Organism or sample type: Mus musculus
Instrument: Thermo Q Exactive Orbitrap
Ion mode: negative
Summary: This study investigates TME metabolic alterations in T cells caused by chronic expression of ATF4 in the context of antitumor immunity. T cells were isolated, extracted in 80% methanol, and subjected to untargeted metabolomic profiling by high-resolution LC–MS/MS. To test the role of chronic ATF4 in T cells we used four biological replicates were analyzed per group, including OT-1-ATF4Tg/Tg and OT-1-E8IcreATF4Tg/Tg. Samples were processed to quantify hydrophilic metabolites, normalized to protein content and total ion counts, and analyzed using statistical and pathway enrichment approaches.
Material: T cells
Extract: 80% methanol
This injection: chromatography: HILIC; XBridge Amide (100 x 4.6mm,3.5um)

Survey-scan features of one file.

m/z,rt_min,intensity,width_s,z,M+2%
128.035,22.34,1.4e6,13,-,-
122.025,22.34,6.7e5,13,-,-
131.071,22.38,3.6e6,131,-,-
121.029,22.38,1.2e6,26,-,-
60.017,22.38,1.0e6,20,-,-
128.035,22.44,1.4e6,16,-,-
96.970,22.59,8.1e5,20,-,-
89.025,22.62,1.7e7,7,-,-
89.025,22.68,1.5e7,7,1,-
128.035,22.71,1.2e6,20,-,-
122.025,22.71,5.5e5,26,-,-
96.970,22.74,7.7e5,13,-,-
89.025,22.83,1.5e7,7,-,-
89.025,22.90,1.4e7,7,-,-
60.017,22.99,9.5e5,22,-,-
89.025,23.05,1.3e7,11,-,-
121.029,23.14,1.1e6,24,-,-
122.025,23.14,5.2e5,22,-,-
128.035,23.17,1.2e6,105,-,-
89.025,23.54,1.4e7,13,1,-
121.029,23.54,1.1e6,17,-,-
60.017,23.54,1.1e6,69,1,-
122.025,23.54,5.2e5,57,-,-
96.970,23.63,7.9e5,18,-,-
89.025,23.82,1.1e7,9,-,-
96.970,23.88,8.2e5,18,-,-
89.025,23.91,1.1e7,17,1,-
89.025,24.06,9.5e6,24,1,-
96.970,24.10,7.7e5,11,-,-
121.029,24.19,9.6e5,9,-,-
96.970,24.31,7.9e5,11,-,-
121.029,24.34,9.7e5,11,-,-
89.025,24.59,8.7e6,5,-,-
89.025,24.71,1.0e7,18,-,-
121.029,24.71,1.4e6,16,-,-
89.025,24.83,1.3e7,9,-,-
208.935,24.83,1.5e6,14,-,-
131.071,24.86,2.8e6,9,-,-
121.029,24.86,1.6e6,9,-,-
60.017,24.86,1.6e6,9,-,-
128.035,24.86,8.5e5,9,-,-
89.025,24.92,1.2e7,5,-,-
